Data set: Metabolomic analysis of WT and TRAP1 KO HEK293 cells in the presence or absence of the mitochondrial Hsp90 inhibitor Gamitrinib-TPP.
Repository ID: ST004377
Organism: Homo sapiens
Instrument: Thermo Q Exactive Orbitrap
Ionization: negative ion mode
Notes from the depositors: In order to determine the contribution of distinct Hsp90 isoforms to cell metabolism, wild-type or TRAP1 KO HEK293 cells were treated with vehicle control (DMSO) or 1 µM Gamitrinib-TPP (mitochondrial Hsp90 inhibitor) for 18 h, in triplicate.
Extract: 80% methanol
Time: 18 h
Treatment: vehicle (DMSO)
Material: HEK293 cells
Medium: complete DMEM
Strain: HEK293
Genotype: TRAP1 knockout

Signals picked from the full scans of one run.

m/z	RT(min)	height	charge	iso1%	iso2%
88.004	21.46	2.7e5	-	-	-
93.009	21.46	2.7e5	-	-	-
88.988	21.46	2.7e5	-	-	-
100.004	21.46	2.7e5	-	-	-
89.043	21.46	2.6e5	-	-	-
119.035	21.46	2.4e5	-	-	-
74.025	21.46	2.4e5	-	-	-
124.015	21.46	2.4e5	-	-	-
112.004	21.46	2.4e5	-	-	-
87.009	21.46	2.3e5	-	-	-
120.020	21.46	2.3e5	-	-	-
80.002	21.46	2.2e5	-	-	-
97.004	21.46	2.2e5	-	-	-
82.030	21.46	2.1e5	-	-	-
89.025	21.46	2.0e5	-	-	-
110.036	21.46	1.8e5	-	-	-
94.005	21.46	1.8e5	-	-	-
82.017	21.46	1.5e5	-	-	-
90.020	21.46	1.4e5	-	-	-
242.985	21.46	1.4e5	-	-	-
115.015	21.46	1.4e5	-	-	-
118.015	21.46	1.3e5	-	-	-
104.026	21.46	1.2e5	-	-	-
107.013	21.46	1.2e5	-	-	-
83.001	21.46	1.0e5	-	-	-
169.062	21.46	1.0e5	-	-	-
89.996	21.46	9.9e4	-	-	-
84.028	21.46	9.9e4	-	-	-
101.036	21.46	9.5e4	-	-	-
73.017	21.46	9.1e4	-	-	-
72.009	21.46	9.0e4	-	-	-
87.020	21.46	7.3e4	-	-	-
103.999	21.46	7.1e4	-	-	-
103.018	21.46	6.2e4	-	-	-
79.030	21.46	6.0e4	-	-	-
82.041	21.46	4.8e4	-	-	-
244.982	21.46	4.5e4	-	-	-
99.992	21.46	4.3e4	-	-	-
115.999	21.46	4.2e4	-	-	-
79.018	21.46	4.0e4	-	-	-
105.019	21.46	3.6e4	-	-	-
131.046	21.46	3.4e4	-	-	-
105.009	21.46	3.4e4	-	-	-
104.035	21.46	3.4e4	-	-	-
105.046	21.46	3.2e4	-	-	-
121.004	21.46	2.7e4	-	-	-
76.988	21.46	2.6e4	-	-	-
105.033	21.46	2.4e4	-	-	-
145.026	21.46	2.4e4	-	-	-
128.997	21.48	2.7e4	-	-	-
78.919	21.50	7.6e4	-	-	-
118.005	21.52	2.1e5	-	-	-
141.021	21.52	1.2e5	-	-	-
128.013	21.52	6.5e4	-	-	-
145.016	21.52	6.2e4	-	-	-
131.013	21.52	5.1e4	-	-	-
144.021	21.52	4.2e4	-	-	-
134.000	21.52	3.1e4	-	-	-
129.033	21.52	2.6e4	-	-	-
131.037	21.55	2.3e5	-	-	-
116.026	21.55	1.8e5	-	-	-
159.031	21.55	5.0e4	-	-	-
143.037	21.55	4.2e4	-	-	-
144.044	21.55	2.8e4	-	-	-
130.029	21.55	2.7e4	-	-	-
155.037	21.55	2.6e4	-	-	-
161.047	21.57	9.0e4	-	-	-
149.036	21.57	5.4e4	-	-	-
157.052	21.57	4.3e4	-	-	-
151.063	21.57	3.1e4	-	-	-
136.052	21.59	3.0e5	-	-	-
172.958	21.59	2.7e5	-	-	-
148.052	21.59	2.4e5	-	-	-
152.047	21.59	2.1e5	-	-	-
139.051	21.59	1.9e5	-	-	-
155.046	21.59	1.8e5	-	-	-
110.036	21.59	1.8e5	-	-	-
164.047	21.59	1.7e5	-	-	-
150.031	21.59	1.5e5	-	-	-
191.020	21.59	1.3e5	-	-	-
127.015	21.59	1.2e5	-	-	-
119.025	21.59	1.2e5	-	-	-
130.041	21.59	1.2e5	-	-	-
175.025	21.59	1.2e5	-	-	-
121.041	21.59	1.1e5	-	-	-
145.052	21.59	1.1e5	-	-	-
149.047	21.59	1.1e5	-	-	-
154.062	21.59	1.0e5	-	-	-
166.062	21.59	1.0e5	-	-	-
175.063	21.59	1.0e5	-	-	-
163.063	21.59	9.9e4	-	-	-
150.067	21.59	9.8e4	-	-	-
151.051	21.59	9.4e4	-	-	-
146.036	21.59	9.3e4	-	-	-
178.062	21.59	9.3e4	-	-	-
135.031	21.59	8.8e4	-	-	-
168.042	21.59	7.8e4	-	-	-
171.041	21.59	7.7e4	-	-	-
167.046	21.59	7.5e4	-	-	-
156.042	21.59	6.9e4	-	-	-
120.057	21.59	6.6e4	-	-	-
193.073	21.59	6.4e4	-	-	-
191.058	21.59	5.9e4	-	-	-
170.057	21.59	5.5e4	-	-	-
160.052	21.59	5.4e4	-	-	-
117.030	21.59	5.4e4	-	-	-
123.057	21.59	5.2e4	-	-	-
183.041	21.59	5.2e4	-	-	-
165.042	21.59	4.7e4	-	-	-
162.031	21.59	4.4e4	-	-	-
208.073	21.59	4.1e4	-	-	-
165.031	21.59	4.0e4	-	-	-
172.025	21.59	3.8e4	-	-	-
128.047	21.59	3.2e4	-	-	-
151.015	21.59	2.8e4	-	-	-
184.037	21.59	2.4e4	-	-	-
93.009	21.61	2.9e5	-	-	-
103.004	21.61	2.8e5	-	-	-
91.030	21.61	2.6e5	1	6	9
88.004	21.61	2.5e5	-	-	-
100.999	21.61	2.4e5	-	-	-
100.004	21.61	2.3e5	-	-	-
119.035	21.61	2.1e5	-	-	-
88.988	21.61	2.1e5	-	-	-
82.030	21.61	1.9e5	-	-	-
97.004	21.61	1.8e5	-	-	-
94.005	21.61	1.5e5	-	-	-
90.020	21.61	1.3e5	-	-	-
104.026	21.61	1.2e5	-	-	-
82.017	21.61	1.0e5	-	-	-
101.036	21.61	9.7e4	-	-	-
87.020	21.61	9.0e4	-	-	-
101.024	21.61	8.7e4	-	-	-
107.036	21.61	7.3e4	-	-	-
121.028	21.61	5.6e4	-	-	-
96.020	21.61	5.3e4	-	-	-
79.030	21.61	5.1e4	-	-	-
96.033	21.61	5.0e4	-	-	-
82.041	21.61	4.9e4	-	-	-
94.041	21.61	4.4e4	-	-	-
105.046	21.61	3.6e4	-	-	-
80.025	21.61	3.3e4	-	-	-
85.041	21.61	2.8e4	-	-	-
99.020	21.63	1.9e5	-	-	-
92.012	21.65	4.4e4	-	-	-
128.961	21.65	3.8e4	-	-	-
148.052	21.67	2.8e5	1	8	-
175.025	21.67	1.4e5	-	-	-
145.052	21.67	1.4e5	-	-	-
163.063	21.67	1.2e5	-	-	-
161.047	21.67	1.1e5	-	-	-
167.046	21.67	9.7e4	-	-	-
174.947	21.67	8.5e4	-	-	-
179.058	21.67	8.1e4	-	-	-
162.067	21.67	7.6e4	-	-	-
194.057	21.67	7.0e4	-	-	-
191.058	21.67	6.6e4	-	-	-
149.036	21.67	6.4e4	-	-	-
221.025	21.67	6.3e4	-	-	-
173.047	21.67	6.2e4	-	-	-
205.073	21.67	6.0e4	-	-	-
157.052	21.67	5.9e4	-	-	-
178.973	21.67	5.2e4	-	-	-
165.031	21.67	5.2e4	-	-	-
189.078	21.67	5.0e4	-	-	-
159.067	21.67	4.7e4	-	-	-
187.063	21.67	4.6e4	-	-	-
177.078	21.67	4.4e4	-	-	-
209.068	21.67	4.0e4	-	-	-
138.020	21.67	3.9e4	-	-	-
167.058	21.67	3.9e4	-	-	-
190.062	21.67	3.8e4	-	-	-
195.053	21.67	3.3e4	-	-	-
184.073	21.67	3.3e4	-	-	-
168.078	21.67	3.3e4	-	-	-
217.003	21.67	3.3e4	-	-	-
192.042	21.67	3.3e4	-	-	-
126.056	21.67	3.2e4	-	-	-
188.058	21.67	3.1e4	-	-	-
173.958	21.67	3.1e4	-	-	-
196.073	21.67	3.1e4	-	-	-
153.067	21.67	2.9e4	-	-	-
449.972	21.70	3.2e5	1	9	-
313.079	21.70	3.1e5	-	-	-
397.963	21.70	3.0e5	-	-	-
215.983	21.70	2.6e5	-	-	-
192.002	21.70	2.0e5	-	-	-
301.985	21.70	2.0e5	-	-	-
373.998	21.70	2.0e5	-	-	-
247.973	21.70	1.8e5	-	-	-
234.981	21.70	1.7e5	-	-	-
184.961	21.70	1.6e5	-	-	-
179.989	21.70	1.4e5	-	-	-
184.984	21.70	1.4e5	-	-	-
182.989	21.70	1.3e5	-	-	-
318.980	21.70	1.2e5	-	-	-
223.029	21.70	1.2e5	-	-	-
212.979	21.70	1.1e5	-	-	-
152.997	21.70	1.1e5	-	-	-
297.047	21.70	1.1e5	-	-	-
130.992	21.70	1.0e5	-	-	-
280.983	21.70	9.8e4	-	-	-
425.995	21.70	9.2e4	-	-	-
337.979	21.70	8.9e4	-	-	-
365.973	21.70	8.5e4	-	-	-
146.988	21.70	8.3e4	-	-	-
218.941	21.70	7.9e4	-	-	-
159.835	21.70	7.8e4	-	-	-
114.044	21.70	7.3e4	-	-	-
368.977	21.70	7.2e4	-	-	-
99.045	21.70	7.1e4	-	-	-
177.986	21.70	6.7e4	-	-	-
632.970	21.70	6.7e4	-	-	-
94.991	21.70	6.2e4	-	-	-
115.077	21.70	6.0e4	-	-	-
147.959	21.70	6.0e4	-	-	-
229.986	21.70	5.9e4	-	-	-
249.985	21.70	5.8e4	-	-	-
220.938	21.70	5.5e4	-	-	-
175.994	21.70	5.5e4	-	-	-
380.977	21.70	5.0e4	-	-	-
296.978	21.70	4.5e4	-	-	-
143.071	21.70	4.3e4	-	-	-
413.979	21.70	4.3e4	-	-	-
123.961	21.70	4.1e4	-	-	-
401.979	21.70	3.9e4	-	-	-
240.059	21.70	3.9e4	-	-	-
128.997	21.70	3.8e4	-	-	-
251.988	21.70	3.6e4	-	-	-
241.057	21.70	3.5e4	-	-	-
169.963	21.70	3.3e4	-	-	-
299.982	21.70	2.9e4	-	-	-
256.990	21.70	2.8e4	-	-	-
125.025	21.70	2.7e4	-	-	-
141.092	21.70	2.6e4	-	-	-
114.056	21.70	2.6e4	-	-	-
139.040	21.70	2.5e4	-	-	-
92.012	21.72	1.6e5	-	-	-
